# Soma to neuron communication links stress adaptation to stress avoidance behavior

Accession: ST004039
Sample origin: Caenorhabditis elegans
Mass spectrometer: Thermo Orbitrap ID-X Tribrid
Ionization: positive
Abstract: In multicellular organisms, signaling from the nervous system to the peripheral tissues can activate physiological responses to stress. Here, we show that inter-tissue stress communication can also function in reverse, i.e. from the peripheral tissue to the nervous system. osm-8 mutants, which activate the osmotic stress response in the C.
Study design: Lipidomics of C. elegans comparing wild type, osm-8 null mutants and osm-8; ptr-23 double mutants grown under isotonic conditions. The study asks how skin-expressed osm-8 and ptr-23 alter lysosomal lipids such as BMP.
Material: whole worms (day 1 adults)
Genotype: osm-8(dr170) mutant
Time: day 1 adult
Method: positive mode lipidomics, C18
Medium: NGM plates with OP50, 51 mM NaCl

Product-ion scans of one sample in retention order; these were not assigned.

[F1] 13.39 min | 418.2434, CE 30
         m/z          int
      74.096           27
      88.112          100
     115.994           26
     201.808           28
     228.003           26

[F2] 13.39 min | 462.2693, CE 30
         m/z          int
      59.060           36
      60.013           28
      88.112          100
     102.128           48
     139.110           32
     148.991           30
     173.825           28
     220.891           29

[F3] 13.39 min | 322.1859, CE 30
         m/z          int
      52.775           96
      80.261           85
     184.626          100
     320.026           96

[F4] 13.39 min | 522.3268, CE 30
         m/z          int
      63.078           33
      76.033           33
      88.112          100
     125.486           41
     371.519           40

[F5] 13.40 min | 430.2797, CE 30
         m/z          int
      88.112          100
     101.903           21
     281.289           21
     378.218           21

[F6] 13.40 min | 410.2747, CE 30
         m/z          int
      85.576           90
     104.994           99
     331.576          100
     395.269           92

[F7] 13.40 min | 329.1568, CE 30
         m/z          int
      57.975           64
      59.060           70
     255.120          100
     308.063           65
     329.156           75

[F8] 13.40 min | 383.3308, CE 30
         m/z          int
      80.707           26
      88.112           47
      94.271           25
     152.131           30
     233.434           30
     383.330          100

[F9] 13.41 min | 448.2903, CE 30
         m/z          int
      59.060           27
      88.112          100
     102.128           21
     433.894           16

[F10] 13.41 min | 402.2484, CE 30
         m/z          int
      88.112          100
      96.958           23
     102.127           65
     235.212           23

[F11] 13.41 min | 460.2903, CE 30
         m/z          int
      59.061           39
      88.112           97
     102.128           68
     109.101           36
     119.086           88
     159.065           71
     301.126           34
     383.315          100

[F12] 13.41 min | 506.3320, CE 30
         m/z          int
      59.060           18
      88.112          100
     123.081           30
     197.080           17

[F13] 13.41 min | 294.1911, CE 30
         m/z          int
      71.091           88
     162.050          100
     256.138           99
     287.868           87

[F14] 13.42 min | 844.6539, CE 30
         m/z          int
      99.721           18
     104.932           16
     184.073          100

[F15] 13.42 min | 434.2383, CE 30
         m/z          int
      74.096           68
      88.112          100
     123.067           35
     123.080           65
     139.076           34
     384.150           40

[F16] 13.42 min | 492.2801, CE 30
         m/z          int
      59.060           42
      88.112           78
     102.128          100
     333.151           30

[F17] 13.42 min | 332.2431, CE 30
         m/z          int
      88.112          100
      97.064           43
     106.054           45
     188.790           47
     216.911           46

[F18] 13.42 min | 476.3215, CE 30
         m/z          int
      59.060          100
      59.929           36
      74.096           72
      88.112           65
     102.127           47
     115.117           35
     123.080           46

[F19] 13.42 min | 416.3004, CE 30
         m/z          int
      59.060           39
      88.112          100
     102.128           41
     119.086           26
     263.047           29
     336.183           25

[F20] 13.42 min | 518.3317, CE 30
         m/z          int
      59.060           44
      74.961           32
      88.112          100
      97.065           41
     123.081           34
     276.111           37
     329.932           38

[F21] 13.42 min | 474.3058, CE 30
         m/z          int
      59.060           31
      74.097           34
      88.112          100
     123.080           27
     192.897           25
     264.268           25

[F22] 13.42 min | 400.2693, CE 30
         m/z          int
      54.917           21
      59.734           24
      88.112          100
     102.128           36
     108.315           26

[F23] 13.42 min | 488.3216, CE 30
         m/z          int
      59.060           31
      88.112          100
     102.128           42
     160.040           23

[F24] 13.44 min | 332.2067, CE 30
         m/z          int
      88.112          100
     118.886           51
     169.086           59
     193.884           41
     214.935           39

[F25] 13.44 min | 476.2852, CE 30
         m/z          int
      59.060           56
      85.878           50
      88.112          100
     150.852           60
     330.109           55

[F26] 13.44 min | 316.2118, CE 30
         m/z          int
      88.112           65
     111.044           93
     125.588           58
     128.218           53
     135.430           54
     316.214          100

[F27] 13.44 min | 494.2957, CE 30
         m/z          int
      59.060          100
      91.911           53
     102.127           86
     124.851           54
     153.875           54
     286.925           57

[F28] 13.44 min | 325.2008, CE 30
         m/z          int
      82.966           93
      97.065           97
      99.114           93
     308.086          100

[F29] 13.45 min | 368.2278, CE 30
         m/z          int
     100.714           86
     155.128          100
     217.498           98
     281.673           89

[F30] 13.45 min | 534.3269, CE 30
         m/z          int
      59.060           62
      76.623           40
      80.085           40
      88.112          100
     113.350           39

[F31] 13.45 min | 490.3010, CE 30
         m/z          int
      59.061           26
      88.112          100
     255.836           21
     341.316           17

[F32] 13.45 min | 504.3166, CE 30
         m/z          int
      59.060           27
      88.112          100
     100.926           24
     321.290           26

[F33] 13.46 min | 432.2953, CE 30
         m/z          int
      59.060           19
      73.080           14
      88.112          100
      94.972           12

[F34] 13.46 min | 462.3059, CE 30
         m/z          int
      56.974           27
      88.112          100
     102.128           56
     113.059           34
     353.869           33

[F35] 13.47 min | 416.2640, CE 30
         m/z          int
      59.060           28
      88.112          100
     102.128           38
     145.070           34
     236.159           38
     271.004           26

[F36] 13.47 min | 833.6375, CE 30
         m/z          int
     102.055           82
     148.978           15
     469.121           16
     589.555          100
     650.532           26
     731.435           17

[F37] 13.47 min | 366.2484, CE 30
         m/z          int
      50.788           75
      68.871           84
      72.742           78
     141.327           77
     142.492          100
     206.033           73
     229.999           74
     270.955           93

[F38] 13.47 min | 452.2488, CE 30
         m/z          int
      76.051           59
      89.060          100
     101.852           65
     133.086           60
     239.150           68
     368.996           68

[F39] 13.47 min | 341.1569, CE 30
         m/z          int
      71.628           64
      75.802           77
     106.292           67
     121.500           62
     209.796           69
     215.511           64
     293.915           75
     341.155          100

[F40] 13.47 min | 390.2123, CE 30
         m/z          int
      57.070           17
      88.112           27
     149.023          100
     167.034           11

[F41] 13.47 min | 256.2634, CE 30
         m/z          int
      50.583           24
      65.663           23
     111.044           24
     127.213           21
     150.019           23
     256.264          100

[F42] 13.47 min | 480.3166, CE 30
         m/z          int
      88.111           73
      99.044           34
     220.766           32
     339.290          100

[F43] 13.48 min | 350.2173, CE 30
         m/z          int
      51.706           80
     115.075          100
     166.136           78
     173.622           90

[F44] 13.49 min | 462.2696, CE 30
         m/z          int
      59.060           28
      88.112          100
      97.065           26
     102.128           41

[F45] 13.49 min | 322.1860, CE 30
         m/z          int
      94.063           96
     157.109           97
     200.905           98
     318.974          100

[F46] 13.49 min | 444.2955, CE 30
         m/z          int
      53.063           44
      73.452           32
      88.112          100
     104.840           32
     135.942           37

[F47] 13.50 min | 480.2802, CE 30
         m/z          int
      59.060           65
      88.112          100
     339.289           80
     409.893           31
     462.714           30

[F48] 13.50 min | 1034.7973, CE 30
         m/z          int
     138.111            8
     166.159           10
     184.169           64
     202.107            6
     285.183           10
     302.196           10
     356.862            6
     368.352           67
     385.269           13
     651.529           20
     733.615           18
     934.713           10
    1034.795          100

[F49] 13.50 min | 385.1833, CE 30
         m/z          int
      59.061           70
      88.112           77
      97.065          100
     102.128           54
     109.065           75
     123.079           49
     208.786           42
     255.124           52

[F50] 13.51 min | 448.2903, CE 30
         m/z          int
      74.097           17
      88.112          100
      89.115           13
     123.081           16

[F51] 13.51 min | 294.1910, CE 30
         m/z          int
      57.796           97
      62.662           99
      92.111          100
      94.838           96
      95.023           88
     286.396           92

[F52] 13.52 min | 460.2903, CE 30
         m/z          int
      59.060           52
      88.112           99
     102.128           66
     113.060           32
     119.086          100
     139.829           30
     159.065           71
     230.167           30
     383.316           68
     456.079           30

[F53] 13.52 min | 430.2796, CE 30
         m/z          int
      88.112          100
     102.127           50
     261.749           22
     402.715           27

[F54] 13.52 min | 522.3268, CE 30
         m/z          int
      57.011           90
      88.112           77
      97.065          100
     176.084           81
     203.878           82
     343.372           87
     492.175           79

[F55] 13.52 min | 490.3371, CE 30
         m/z          int
      59.061           26
      88.112          100
     160.149           26
     224.876           25

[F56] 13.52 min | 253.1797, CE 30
         m/z          int
      52.000           93
     122.034          100
     153.807           94
     197.177           96

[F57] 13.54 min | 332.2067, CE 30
         m/z          int
      52.743           45
      64.687           42
      88.112          100

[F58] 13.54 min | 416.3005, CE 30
         m/z          int
      68.220           21
      88.112          100
     126.770           24
     233.834           25
     309.840           22

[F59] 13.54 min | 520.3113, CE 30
         m/z          int
      72.986           32
      88.112           90
     102.055           41
     102.127           44
     250.253          100
     480.227           39

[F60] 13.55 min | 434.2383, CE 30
         m/z          int
      59.060           61
      74.097           52
      88.112          100
      99.044           33
     106.897           28

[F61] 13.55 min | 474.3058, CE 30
         m/z          int
      59.060           33
      88.112          100
     102.128           36
     351.942           28

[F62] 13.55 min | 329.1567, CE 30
         m/z          int
      63.009           86
      70.995           92
     100.629          100
     111.436           88
     256.408           76
     286.815           81

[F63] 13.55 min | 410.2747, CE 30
         m/z          int
      58.475           85
      69.605           87
      86.795           81
     101.059           78
     154.235           89
     367.520          100

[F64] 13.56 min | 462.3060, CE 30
         m/z          int
      59.060           36
      88.112          100
     102.128           69
     127.996           35
     170.846           32

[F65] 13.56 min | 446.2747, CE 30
         m/z          int
      73.998           23
      88.112          100
     142.929           24
     211.271           22
     225.825           21
     373.806           19

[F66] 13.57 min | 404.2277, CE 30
         m/z          int
      59.060           30
      70.789           14
      75.620           16
      88.112          100
     218.721           15
     260.301           15

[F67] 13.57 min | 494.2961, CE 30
         m/z          int
      59.060          100
      72.937           84
     117.890           73
     181.128           89
     306.066           89

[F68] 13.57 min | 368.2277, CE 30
         m/z          int
      50.995           81
      74.866           97
      99.605           95
     112.054           90
     123.773           96
     150.622           86
     351.025          100

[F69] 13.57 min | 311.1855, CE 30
         m/z          int
      81.914          100
      82.439           80
     142.457           79
     177.706           84

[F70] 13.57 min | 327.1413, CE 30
         m/z          int
      84.730           95
     222.269          100

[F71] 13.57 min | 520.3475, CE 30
         m/z          int
      81.902           47
      88.112           86
     102.055           59
     149.853           39
     238.003           50
     250.252          100
     365.073           62

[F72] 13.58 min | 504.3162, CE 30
         m/z          int
      88.112          100
      97.065           30
     149.808           27
     158.075           28
     492.838           30

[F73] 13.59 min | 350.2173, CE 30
         m/z          int
      61.084           84
     101.119          100
     135.063           94
     191.002           84

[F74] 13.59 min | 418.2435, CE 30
         m/z          int
      59.060           62
      74.096           50
      77.933           34
      88.112          100
     102.127           52
     178.085           34

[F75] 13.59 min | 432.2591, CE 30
         m/z          int
      59.060           30
      88.112          100
     148.825           15
     178.830           16

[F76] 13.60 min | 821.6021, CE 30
         m/z          int
      87.876           17
     102.055           38
     146.982           34
     184.074           94
     579.916           20
     605.548          100

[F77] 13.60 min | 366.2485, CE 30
         m/z          int
     177.153           84
     277.747          100
     284.298           93
     285.061           85

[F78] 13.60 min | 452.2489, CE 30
         m/z          int
      52.969           62
      59.060           85
      88.112           86
      89.060           91
     193.059           63
     239.149          100

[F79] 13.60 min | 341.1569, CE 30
         m/z          int
      88.112           52
      97.065           53
     123.081           55
     137.096           48
     341.157          100

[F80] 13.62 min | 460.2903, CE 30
         m/z          int
      81.088           34
      88.112          100
     102.128           45
     119.086           92
     159.065           71
     284.962           36
     383.314           57

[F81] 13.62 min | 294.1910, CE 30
         m/z          int
      67.859           73
      92.766           70
     123.081          100
     125.352           70
     126.464           69
     167.073           92

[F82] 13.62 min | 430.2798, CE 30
         m/z          int
      88.112          100
     100.113           21
     102.128           27
     115.047           18

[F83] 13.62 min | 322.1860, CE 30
         m/z          int
      65.361           91
     206.512          100

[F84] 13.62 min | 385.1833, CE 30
         m/z          int
      51.969           33
      74.096           31
      88.112           68
      92.037           33
      97.064          100
     109.064           60

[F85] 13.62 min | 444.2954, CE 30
         m/z          int
      88.112          100
     102.127           30
     155.170           34
     185.779           31

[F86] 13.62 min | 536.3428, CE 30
         m/z          int
      74.524           97
     117.193           96
     219.210          100
     239.358           95

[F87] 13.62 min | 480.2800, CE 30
         m/z          int
      59.060           35
      88.112           55
     117.868           31
     121.885           29
     339.289          100

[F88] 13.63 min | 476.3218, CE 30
         m/z          int
      58.581           52
      60.375           48
      88.112          100
      97.065           53
     135.103           52

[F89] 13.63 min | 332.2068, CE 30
         m/z          int
      88.112          100
      90.993           36
     146.157           36
     169.087           60
     196.177           37
     219.973           36

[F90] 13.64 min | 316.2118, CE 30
         m/z          int
      88.112           80
     111.044           96
     253.726           66
     316.214          100

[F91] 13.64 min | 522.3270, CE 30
         m/z          int
      59.060           59
      88.112          100
     257.180           55
     335.801           49
